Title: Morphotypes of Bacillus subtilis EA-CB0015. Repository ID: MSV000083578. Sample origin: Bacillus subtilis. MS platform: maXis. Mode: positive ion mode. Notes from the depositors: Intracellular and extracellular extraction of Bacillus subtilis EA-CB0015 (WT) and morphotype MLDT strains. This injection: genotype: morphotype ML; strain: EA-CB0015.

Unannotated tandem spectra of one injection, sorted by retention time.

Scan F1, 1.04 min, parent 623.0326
623.033, 100.0
540.006, 97.9
477.989, 43.0
558.018, 33.5
475.993, 25.3
393.970, 22.1
455.987, 20.1
413.978, 15.7
415.973, 15.5
331.953, 13.7
541.010, 12.9
351.961, 8.3
289.941, 7.5
457.984, 6.2
287.947, 6.1
204.974, 5.0
245.938, 4.9
353.957, 4.8
291.938, 4.6
290.926, 4.5
333.948, 4.5
247.934, 4.1
478.987, 4.1
269.938, 3.9
373.964, 3.9
416.963, 3.8
292.919, 3.6
559.020, 3.5
329.955, 3.5

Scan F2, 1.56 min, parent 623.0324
540.006, 100.0
623.033, 88.6
477.989, 43.1
558.017, 34.5
393.970, 26.8
475.994, 25.3
455.986, 23.8
331.954, 16.4
413.976, 16.3
415.973, 14.4
541.010, 12.4
351.959, 10.5
289.944, 7.8
457.984, 6.3
333.948, 6.1
373.963, 6.1
478.987, 5.8
353.954, 5.1
287.947, 5.0
290.926, 4.7
329.956, 4.6
291.939, 4.5
311.949, 4.4
559.019, 4.2
416.959, 4.2
395.965, 4.1
391.973, 4.1
204.974, 4.0
125.992, 3.9
269.938, 3.9
352.943, 3.3
247.930, 3.3
476.995, 3.2
292.924, 3.2
274.933, 3.1

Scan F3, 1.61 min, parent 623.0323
540.005, 100.0
623.031, 82.8
477.989, 42.0
558.016, 34.8
393.969, 24.7
475.992, 22.9
455.988, 20.5
413.977, 15.6
415.972, 15.0
541.011, 12.7
331.952, 11.1
351.962, 7.6
457.983, 6.9
289.944, 6.8
269.936, 4.9
395.967, 4.8
478.992, 4.5
373.964, 4.4
287.947, 4.3
291.938, 4.2
353.956, 4.1
125.992, 4.1
329.957, 4.0
290.928, 3.9
333.951, 3.9
559.023, 3.9
349.965, 3.7
204.974, 3.4
391.977, 3.2
274.931, 3.2

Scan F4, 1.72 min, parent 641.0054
602.024, 100.0
603.021, 16.6
582.018, 15.3
257.119, 10.1
457.236, 9.8
139.995, 9.2
602.871, 9.0
295.999, 8.6
434.009, 8.3
599.953, 8.3
394.173, 7.8
429.029, 7.7
268.135, 7.6
604.023, 7.6
639.296, 7.5
147.955, 7.3
284.105, 7.3
410.104, 7.2
527.927, 7.1
559.158, 7.1
507.980, 6.8
406.087, 6.7
447.110, 6.7
455.985, 6.5

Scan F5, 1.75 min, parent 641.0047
602.026, 100.0
641.000, 14.5
582.013, 13.1
518.009, 12.4
603.031, 10.2
560.013, 9.0
415.142, 8.8
311.936, 8.2
158.117, 8.1
308.001, 7.7
169.100, 7.6
444.064, 7.6
205.091, 7.5
540.023, 7.3
637.925, 7.3
393.975, 7.1
229.133, 7.0
186.126, 6.9
429.881, 6.6
563.066, 6.6
604.065, 6.6

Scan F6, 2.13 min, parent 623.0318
540.006, 100.0
623.032, 88.0
477.989, 39.7
558.018, 35.9
475.993, 26.4
393.970, 25.5
455.987, 21.5
413.975, 17.0
415.973, 13.6
331.952, 12.7
541.008, 11.9
351.959, 10.7
457.981, 8.1
289.942, 8.0
269.937, 5.5
353.956, 5.1
478.984, 4.7
373.964, 4.6
287.946, 4.4
333.947, 4.1
329.957, 4.1
559.025, 4.0
395.966, 3.9
311.948, 3.9
290.929, 3.8
291.938, 3.6
274.932, 3.3
247.932, 3.3
204.974, 3.2

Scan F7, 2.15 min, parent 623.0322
540.006, 100.0
623.032, 86.9
477.989, 38.9
558.015, 32.0
393.970, 23.4
475.993, 22.6
455.987, 17.0
413.977, 15.7
331.954, 13.9
415.972, 12.6
541.008, 11.1
351.959, 9.8
289.943, 8.1
457.981, 7.3
353.957, 5.8
269.937, 5.2
559.016, 4.5
287.949, 4.3
333.947, 4.1
478.987, 4.1
329.958, 4.1
290.927, 3.9
391.975, 3.9
291.939, 3.8
373.965, 3.7
311.945, 3.5
395.967, 3.4
247.931, 3.4
349.967, 3.2

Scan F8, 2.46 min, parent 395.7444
244.166, 100.0
169.097, 51.6
229.155, 35.6
141.103, 33.0
326.207, 28.0
183.149, 23.6
213.122, 23.1
147.113, 22.4
120.080, 19.3
136.078, 16.3
184.156, 16.2
129.100, 15.8
266.146, 15.0
98.060, 14.6
337.190, 14.6
217.119, 13.9
156.076, 13.7
245.168, 13.3
226.158, 12.7
315.205, 12.1
159.075, 12.1
116.071, 10.6
211.137, 10.5
143.118, 9.9
225.165, 9.8
185.094, 9.4
227.133, 9.4
130.083, 9.2
187.144, 9.1
213.079, 8.9
199.112, 8.8
130.105, 8.5
223.156, 8.3
218.047, 7.8
235.120, 7.8
323.163, 7.8

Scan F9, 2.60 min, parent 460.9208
229.156, 100.0
215.138, 36.3
230.159, 23.5
243.134, 22.1
129.103, 21.1
129.064, 19.7
185.088, 17.4
442.224, 16.3
166.087, 15.6
244.132, 13.9
240.092, 13.6
154.131, 13.0
183.152, 12.8
173.058, 12.6
208.109, 12.1
227.119, 12.0
226.123, 11.5
139.052, 11.4
440.205, 10.4
459.211, 10.1
159.091, 10.0
230.082, 10.0
181.092, 9.8
184.153, 9.8
173.123, 9.7
185.061, 9.5
187.148, 9.5
230.123, 9.5
288.096, 9.4
203.102, 9.3
263.135, 9.2
237.136, 9.1
226.155, 9.0
114.055, 8.8
195.082, 8.7
240.144, 8.6

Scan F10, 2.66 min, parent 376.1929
243.088, 100.0
129.103, 13.9
185.165, 13.0
244.090, 12.0
195.088, 10.9
120.079, 10.4
244.131, 7.5
331.119, 6.9
110.073, 6.0
245.093, 5.7
159.075, 5.4
183.113, 5.1
167.094, 4.9
229.117, 4.7
215.139, 4.4
147.082, 4.3
222.096, 4.2
234.122, 3.9
237.111, 3.7
173.101, 3.7
214.124, 3.7
226.158, 3.7
240.136, 3.6
209.104, 3.6
303.116, 3.6
273.085, 3.6
231.124, 3.5
200.073, 3.3
110.049, 3.1
253.163, 3.1
291.161, 3.1
228.135, 3.1
268.135, 3.0
124.075, 3.0
166.062, 2.9
166.085, 2.9

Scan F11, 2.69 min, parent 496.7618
183.149, 100.0
211.143, 45.8
110.073, 22.8
252.111, 21.5
323.184, 11.7
224.112, 11.5
195.088, 10.4
215.141, 9.8
480.223, 9.7
167.094, 9.4
184.154, 9.3
239.112, 9.1
129.104, 9.1
351.177, 8.9
175.111, 8.5
226.153, 8.1
438.169, 7.2
212.145, 7.1
381.153, 6.9
234.098, 6.4
187.073, 6.3
267.108, 5.9
255.145, 5.4
481.216, 5.2
211.104, 5.1
464.249, 5.0
368.192, 4.9
178.135, 4.8
396.131, 4.6
436.234, 4.5
184.111, 4.3
306.149, 4.2
264.138, 4.0
193.119, 3.9
432.207, 3.9
230.115, 3.8

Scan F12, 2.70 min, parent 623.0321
540.006, 100.0
623.032, 85.7
477.989, 44.7
558.017, 37.1
393.970, 24.8
475.994, 24.2
455.987, 21.1
413.976, 16.9
415.973, 16.2
331.954, 14.9
541.010, 14.3
351.960, 9.3
289.943, 7.3
457.980, 6.1
287.947, 5.1
478.995, 5.1
290.926, 5.0
353.955, 4.6
291.936, 4.0
559.017, 3.9
269.938, 3.8
373.963, 3.7
125.993, 3.7
274.931, 3.7
247.933, 3.6
309.952, 3.4
333.946, 3.4
329.956, 3.3
352.948, 3.3
245.938, 3.3

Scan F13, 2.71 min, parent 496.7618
183.149, 100.0
211.144, 46.8
323.183, 22.1
252.110, 19.2
110.073, 17.5
215.139, 16.0
381.149, 15.0
129.101, 12.1
175.110, 11.8
351.180, 11.7
226.154, 9.9
480.218, 9.5
167.092, 9.0
324.133, 8.8
212.147, 7.3
224.115, 7.0
481.215, 6.9
267.113, 6.6
438.163, 6.1
159.077, 6.0
452.226, 5.9
464.258, 5.7
234.096, 5.1
424.187, 4.9
249.096, 4.7
187.067, 4.6
240.108, 4.5
264.145, 4.3
184.153, 4.3
258.105, 4.3
195.087, 4.2
141.069, 4.0
353.153, 4.0
436.270, 4.0
353.177, 3.9
382.160, 3.9

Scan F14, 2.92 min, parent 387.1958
215.139, 100.0
143.121, 17.1
216.145, 15.8
120.083, 15.1
169.135, 14.8
229.154, 14.7
197.127, 12.1
197.092, 11.0
254.162, 7.7
156.083, 7.6
110.071, 7.5
129.103, 7.1
213.086, 6.8
227.126, 5.9
263.097, 5.8
221.138, 5.6
212.109, 5.4
314.982, 5.4
230.160, 5.3
254.111, 5.2
132.077, 5.2
226.163, 5.0
212.092, 4.8
215.088, 4.8
187.114, 4.5
206.928, 4.4
385.190, 4.4
170.062, 4.3
254.135, 4.3
314.120, 4.3
309.139, 4.2
234.063, 4.1
184.097, 4.0
187.051, 4.0
201.122, 4.0
387.192, 4.0

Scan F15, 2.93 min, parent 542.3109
143.119, 100.0
171.114, 72.7
229.155, 62.6
197.164, 55.0
213.085, 38.3
254.154, 37.0
283.177, 35.4
212.141, 32.9
393.230, 31.9
159.076, 30.0
400.258, 29.6
382.243, 29.3
329.176, 29.1
284.162, 28.5
201.121, 27.9
410.254, 26.5
227.138, 26.1
240.136, 25.8
144.120, 25.6
228.126, 25.5
311.164, 25.1
230.157, 24.9
315.170, 23.6
187.106, 23.0
129.100, 22.7
460.250, 22.4
481.322, 21.9
328.684, 21.5
173.127, 21.0
157.102, 20.7
344.186, 20.1
368.224, 20.1
268.178, 19.7
312.178, 19.4
282.181, 19.1
296.176, 18.8

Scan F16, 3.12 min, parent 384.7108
243.135, 100.0
245.112, 60.7
215.141, 40.0
205.050, 23.6
246.118, 23.4
244.137, 17.5
227.105, 16.3
211.142, 15.4
169.097, 13.7
356.214, 13.0
183.151, 12.6
229.149, 12.0
129.102, 11.3
144.068, 10.4
254.144, 10.4
243.096, 9.9
244.172, 9.7
120.082, 9.5
197.128, 9.2
270.119, 8.5
187.038, 8.3
199.118, 8.0
263.139, 7.9
201.133, 7.7
240.137, 7.7
326.160, 7.7
180.016, 7.6
192.108, 7.1
313.202, 7.0
273.141, 6.7
189.035, 6.6
113.110, 6.3
188.070, 6.3
209.100, 6.3
109.030, 6.2
195.036, 6.2

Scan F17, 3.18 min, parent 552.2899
319.162, 100.0
529.297, 83.0
120.082, 67.7
215.103, 63.5
204.135, 46.7
187.107, 37.7
262.118, 37.5
377.146, 30.9
169.098, 26.5
530.300, 25.1
235.110, 25.0
186.125, 22.4
320.167, 20.3
432.241, 20.3
326.173, 20.2
183.149, 19.8
511.289, 17.3
476.210, 16.3
129.103, 15.9
216.105, 14.2
217.098, 13.4
401.204, 13.1
211.140, 12.3
263.101, 12.2
147.115, 10.6
302.135, 9.9
141.105, 9.3
214.121, 9.1
414.236, 9.1
512.301, 9.1
234.126, 8.8
301.151, 8.5
362.185, 7.5
531.303, 7.3
284.124, 7.1
432.207, 7.0

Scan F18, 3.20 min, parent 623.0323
540.006, 100.0
623.033, 82.0
477.989, 42.0
558.017, 34.1
393.970, 26.8
475.993, 22.8
455.988, 19.1
413.976, 14.9
331.954, 13.5
415.973, 13.4
541.011, 12.0
351.960, 9.3
289.944, 8.2
478.992, 6.2
353.957, 6.0
457.985, 5.7
373.964, 5.6
287.949, 5.6
125.993, 5.5
290.926, 5.3
395.967, 4.5
333.950, 4.5
329.958, 4.3
269.937, 4.0
494.000, 3.8
309.953, 3.8
456.994, 3.7
559.019, 3.6
291.939, 3.5
247.932, 3.5
311.948, 3.3

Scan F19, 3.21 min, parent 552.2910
319.158, 100.0
529.301, 84.6
120.081, 64.9
215.104, 49.5
262.117, 45.6
326.167, 34.0
204.138, 34.0
377.145, 31.8
187.113, 30.8
235.111, 28.0
211.144, 24.1
530.303, 22.9
183.149, 22.4
263.105, 21.9
186.125, 20.6
169.099, 19.6
217.096, 17.7
213.123, 13.3
320.166, 13.1
147.114, 12.5
448.218, 12.4
511.288, 12.3
383.188, 11.7
301.147, 11.6
185.092, 10.4
432.240, 10.4
431.183, 10.3
362.193, 9.7
334.180, 9.2
229.154, 8.8
361.187, 8.7
432.190, 8.7
414.237, 8.4
223.149, 8.1
201.125, 8.0
221.095, 7.8

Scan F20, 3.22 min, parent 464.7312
283.141, 100.0
130.067, 47.8
169.098, 38.3
193.081, 34.5
396.223, 32.7
284.136, 32.2
256.144, 31.4
159.093, 30.4
141.103, 23.3
175.072, 20.4
117.068, 18.5
368.229, 17.7
156.138, 15.2
169.078, 14.8
285.139, 14.2
232.090, 12.8
129.104, 12.1
228.137, 12.1
142.105, 11.7
186.084, 11.4
283.109, 11.3
341.137, 10.9
188.073, 10.8
295.139, 10.7
157.063, 10.6
267.146, 10.6
380.171, 10.3
379.198, 9.9
380.202, 9.9
131.067, 9.8
263.137, 9.4
125.068, 9.2
214.079, 9.2
194.091, 8.9
351.203, 8.8
418.167, 8.3

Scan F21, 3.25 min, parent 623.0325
540.007, 100.0
623.033, 85.8
477.989, 43.6
558.017, 32.4
393.970, 24.7
475.993, 23.9
455.987, 22.2
413.978, 17.2
331.953, 14.5
415.972, 14.4
541.009, 13.8
351.961, 9.1
289.943, 8.5
457.982, 7.5
353.955, 5.6
478.988, 5.5
333.950, 5.5
329.960, 5.2
269.940, 5.1
559.020, 4.5
287.947, 4.5
373.963, 4.3
395.968, 4.2
290.928, 4.2
125.992, 4.0
291.938, 3.8
283.141, 3.8
411.981, 3.7
349.966, 3.4
352.945, 3.4
311.944, 3.3

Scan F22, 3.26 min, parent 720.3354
533.235, 100.0
256.142, 62.0
284.141, 55.4
193.083, 42.7
341.162, 21.1
646.334, 20.7
257.142, 19.8
232.093, 18.1
534.225, 16.5
680.298, 14.2
157.064, 14.0
285.138, 13.3
436.186, 13.0
317.114, 12.8
428.192, 11.6
516.224, 11.4
717.490, 10.7
454.239, 10.3
513.217, 10.0
250.102, 9.9
718.394, 9.8
230.119, 9.6
214.086, 9.4
145.059, 9.1
609.267, 8.6
131.069, 7.8
681.308, 7.8
423.065, 7.4
535.248, 7.3
186.086, 7.1
251.148, 7.1
393.300, 7.1
512.212, 7.1
400.189, 6.9
228.085, 6.9
536.255, 6.9

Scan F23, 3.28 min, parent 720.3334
533.239, 100.0
284.139, 40.5
341.161, 37.8
428.194, 34.6
193.079, 31.0
256.146, 30.4
534.230, 22.6
214.080, 22.4
512.204, 21.2
145.061, 14.8
159.092, 14.2
224.103, 14.2
130.062, 13.7
175.077, 13.2
680.293, 13.1
646.318, 12.4
303.148, 12.3
533.182, 11.9
681.295, 10.5
257.142, 10.0
516.221, 9.5
602.031, 9.3
250.104, 9.1
411.177, 9.1
515.232, 9.1
232.087, 8.8
157.067, 8.6
233.066, 8.5
440.230, 8.2
285.140, 8.0
410.180, 8.0
430.221, 7.9
647.320, 7.7
283.146, 7.6
429.190, 7.6
535.250, 7.5

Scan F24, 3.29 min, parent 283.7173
114.092, 100.0
209.166, 57.3
115.093, 16.9
227.176, 14.3
96.081, 11.8
228.160, 11.8
208.180, 7.3
226.187, 6.9
95.092, 6.0
98.015, 5.9
259.154, 5.4
103.052, 5.3
207.116, 5.3
223.094, 5.2
194.120, 5.0
167.156, 4.7
206.053, 4.5
236.122, 4.4
238.035, 4.3
237.089, 4.3
130.025, 4.2
275.087, 4.2
276.186, 4.2
189.083, 4.1
254.997, 4.1
233.065, 4.0
145.974, 3.9
199.168, 3.8
210.170, 3.8
182.059, 3.7
267.124, 3.7
202.955, 3.6
260.155, 3.6
126.089, 3.6
146.102, 3.6
230.007, 3.6

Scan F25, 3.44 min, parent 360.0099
350.735, 100.0
120.080, 85.5
350.230, 75.0
156.096, 71.1
293.684, 65.0
96.083, 63.9
232.082, 44.4
226.139, 43.3
300.143, 43.3
110.032, 40.6
353.199, 39.4
278.248, 37.2
263.146, 36.7
107.050, 36.1
187.081, 35.5
248.930, 35.5
250.123, 35.0
158.078, 34.4
209.164, 34.4
352.244, 34.4
279.103, 32.8
300.933, 32.8
143.082, 32.2
250.953, 32.2
228.132, 31.7
235.121, 31.7
131.053, 31.1
211.050, 30.5
344.210, 30.5
249.114, 30.0
311.175, 30.0
207.075, 29.4
246.139, 29.4

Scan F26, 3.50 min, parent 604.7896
302.150, 100.0
303.152, 34.3
205.100, 18.9
440.226, 11.5
512.206, 10.3
513.216, 10.0
188.070, 8.9
129.104, 7.9
263.142, 7.1
141.104, 6.8
283.126, 6.8
525.247, 6.1
415.194, 5.8
225.130, 5.5
271.136, 4.9
438.772, 4.8
495.194, 4.8
200.119, 4.7
415.069, 4.6
338.101, 4.6
251.147, 4.4
431.199, 4.4
175.119, 4.4
512.148, 4.4
193.118, 4.3
213.083, 4.3
496.210, 4.3
191.816, 4.2
444.235, 4.1
495.233, 4.0
174.047, 4.0
279.130, 4.0
213.128, 3.8
276.104, 3.8
279.164, 3.8
370.191, 3.7

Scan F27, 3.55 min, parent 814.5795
814.580, 100.0
622.038, 1.1
793.595, 0.7
769.412, 0.5
602.017, 0.5
326.213, 0.5
587.115, 0.5

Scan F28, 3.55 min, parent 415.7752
415.773, 100.0
159.085, 13.4
266.129, 13.2
209.166, 11.5
293.685, 9.7
359.246, 9.7
406.775, 9.7
255.118, 9.6
219.108, 8.4
216.107, 7.8
350.238, 7.6
143.130, 7.0
166.088, 6.8
210.170, 6.6
221.110, 6.6
250.085, 6.6
266.107, 6.5
178.060, 6.4
269.225, 6.4
278.083, 6.4
264.089, 6.3
295.675, 6.3
292.109, 6.2
189.134, 6.1
231.025, 6.1
213.119, 5.9
263.001, 5.8
186.122, 5.6
230.099, 5.6
296.908, 5.6
140.050, 5.5
156.137, 5.5
209.078, 5.5
227.069, 5.5
302.127, 5.5
187.103, 5.4

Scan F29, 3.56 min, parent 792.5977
792.601, 100.0
774.581, 26.5
209.164, 13.9
435.337, 13.4
775.586, 9.2
644.018, 8.8
228.160, 8.6
322.256, 8.1
341.242, 7.8
453.349, 7.1
114.089, 6.3
227.175, 6.3
339.275, 6.3
436.321, 6.3
729.929, 5.8
662.523, 5.5
732.963, 5.1
649.825, 5.0
174.185, 4.9
622.036, 4.9
548.443, 4.7
454.331, 4.6
776.615, 4.6
661.496, 4.5
680.503, 4.5
270.124, 4.4
602.020, 4.3
636.562, 4.3
130.043, 4.1
705.990, 4.1
330.127, 4.1
566.465, 4.1
589.727, 4.0
115.079, 3.9
419.134, 3.9
556.263, 3.9

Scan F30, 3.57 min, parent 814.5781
814.580, 100.0
644.016, 3.1
290.124, 2.1
216.096, 1.8
220.115, 1.6
262.165, 1.6
197.086, 1.6
310.157, 1.6
269.163, 1.5
519.232, 1.5
435.922, 1.5
127.057, 1.5
386.010, 1.4
310.136, 1.4
323.224, 1.4
196.057, 1.4
496.035, 1.4
197.127, 1.4
682.325, 1.4
227.179, 1.3
503.121, 1.3
482.770, 1.3
764.297, 1.3
812.747, 1.3

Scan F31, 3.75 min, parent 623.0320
540.006, 100.0
623.032, 83.0
477.989, 38.3
558.016, 31.3
393.970, 24.2
475.994, 23.1
455.987, 19.9
413.977, 17.4
415.972, 15.8
541.012, 12.3
331.953, 11.7
351.959, 8.8
289.942, 7.2
457.983, 7.0
333.947, 5.8
287.948, 5.1
353.955, 5.0
395.965, 4.9
478.982, 4.8
290.926, 4.6
269.937, 4.5
329.957, 4.3
274.934, 3.7
245.937, 3.7
373.960, 3.6
311.948, 3.4
291.940, 3.4
292.923, 3.2
559.018, 3.1
309.951, 3.1

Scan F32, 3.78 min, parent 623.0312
540.006, 100.0
623.032, 93.1
477.988, 43.5
558.016, 32.8
455.987, 25.9
475.994, 23.5
393.969, 22.1
331.952, 14.7
415.972, 14.6
413.976, 14.1
541.009, 12.7
351.960, 9.2
289.944, 7.2
457.984, 6.1
373.964, 5.9
287.947, 5.8
269.936, 5.4
353.955, 5.2
395.966, 5.0
478.987, 4.7
291.939, 4.5
559.021, 4.3
333.949, 4.3
329.958, 4.2
394.973, 4.0
125.992, 3.6
349.962, 3.6
204.974, 3.6
290.925, 3.6
309.950, 3.5
247.934, 3.5

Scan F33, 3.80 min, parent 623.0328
540.006, 100.0
623.033, 92.3
477.989, 40.3
558.016, 32.5
393.969, 24.4
475.993, 23.4
455.986, 20.3
413.976, 15.1
415.972, 12.1
541.008, 11.8
331.954, 11.6
351.959, 9.0
289.943, 7.3
457.983, 6.3
353.956, 5.6
125.993, 4.9
290.927, 4.9
269.936, 4.8
478.984, 4.6
395.967, 4.3
287.948, 4.1
559.019, 3.9
352.947, 3.8
291.939, 3.6
373.962, 3.5
248.981, 3.3
333.949, 3.2
329.958, 3.2
274.932, 3.2

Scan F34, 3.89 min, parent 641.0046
602.020, 100.0
603.021, 25.1
393.971, 12.8
582.014, 11.3
427.186, 10.2
137.078, 10.1
640.996, 9.9
371.944, 9.4
622.031, 9.4
563.016, 9.2
179.084, 9.1
399.160, 8.7
253.977, 8.6
481.055, 8.1
599.189, 8.1
167.994, 7.6
459.055, 7.4
329.001, 7.3
397.888, 7.3
461.248, 7.3
376.154, 7.1
562.031, 6.9
289.056, 6.8
340.137, 6.8
455.992, 6.8

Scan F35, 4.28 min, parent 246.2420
246.241, 100.0
180.176, 18.5
202.221, 16.0
125.095, 8.9
184.919, 8.4
158.998, 8.1
171.029, 7.8
106.085, 7.5
244.127, 6.7
173.021, 6.3
174.967, 6.3
97.068, 6.0
131.978, 6.0
229.233, 5.9
182.170, 5.7
146.084, 5.6
132.094, 5.2

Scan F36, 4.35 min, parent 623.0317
540.006, 100.0
623.033, 88.6
477.988, 37.3
558.018, 31.7
475.993, 27.3
393.970, 25.8
455.987, 22.1
413.975, 16.1
415.971, 16.1
331.951, 12.7
541.006, 10.7
351.960, 10.4
457.981, 8.4
289.942, 6.8
333.949, 6.1
559.020, 5.4
287.947, 5.3
395.968, 4.7
373.963, 4.5
269.935, 4.4
125.992, 4.3
290.928, 4.3
291.937, 4.3
353.955, 4.2
478.987, 4.2
309.952, 3.6
311.946, 3.4

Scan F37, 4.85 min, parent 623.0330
540.007, 100.0
623.032, 77.9
477.990, 38.1
558.017, 30.8
475.993, 22.4
393.971, 22.3
455.988, 19.1
413.975, 15.5
415.973, 14.2
331.953, 12.7
541.010, 12.0
351.961, 10.1
289.944, 6.9
457.984, 6.2
291.939, 5.0
373.964, 4.9
353.955, 4.8
287.946, 4.7
395.968, 4.7
329.958, 4.7
333.949, 4.5
478.991, 4.3
125.993, 3.9
269.938, 3.8
311.948, 3.6
290.928, 3.3
411.983, 3.3
245.938, 3.0

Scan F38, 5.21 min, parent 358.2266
358.226, 100.0
342.198, 16.5
343.204, 8.4
237.142, 4.1
344.206, 2.2
342.146, 1.6
316.206, 1.5
232.927, 1.2
275.912, 1.2
331.996, 1.1
285.133, 1.1
293.142, 1.1
146.884, 1.0
240.912, 1.0

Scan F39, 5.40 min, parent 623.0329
540.006, 100.0
623.032, 98.6
477.989, 40.7
558.018, 31.7
475.995, 23.2
393.971, 21.5
455.988, 19.4
413.976, 14.9
331.953, 12.9
541.008, 10.8
415.973, 10.5
351.959, 8.2
289.942, 7.3
457.982, 6.4
559.016, 6.1
353.959, 5.3
291.937, 5.0
478.991, 4.7
290.927, 4.6
269.938, 4.2
352.946, 3.7
287.947, 3.7
247.933, 3.7
373.964, 3.6

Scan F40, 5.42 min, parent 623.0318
540.006, 100.0
623.032, 89.3
477.988, 39.3
558.017, 34.4
393.971, 22.6
455.985, 20.9
475.992, 20.6
413.976, 14.3
331.953, 14.2
541.007, 13.7
415.972, 11.8
351.957, 9.0
289.943, 8.9
457.983, 7.1
353.956, 6.6
329.958, 6.4
373.964, 5.5
395.965, 5.3
269.937, 5.2
478.989, 4.9
333.948, 4.6
291.938, 4.5
411.981, 4.2
125.993, 4.1
290.929, 3.9
274.930, 3.9
287.949, 3.8
309.955, 3.6
476.995, 3.5
391.976, 3.5
245.936, 3.4
352.942, 3.3
416.960, 3.2
204.975, 3.2
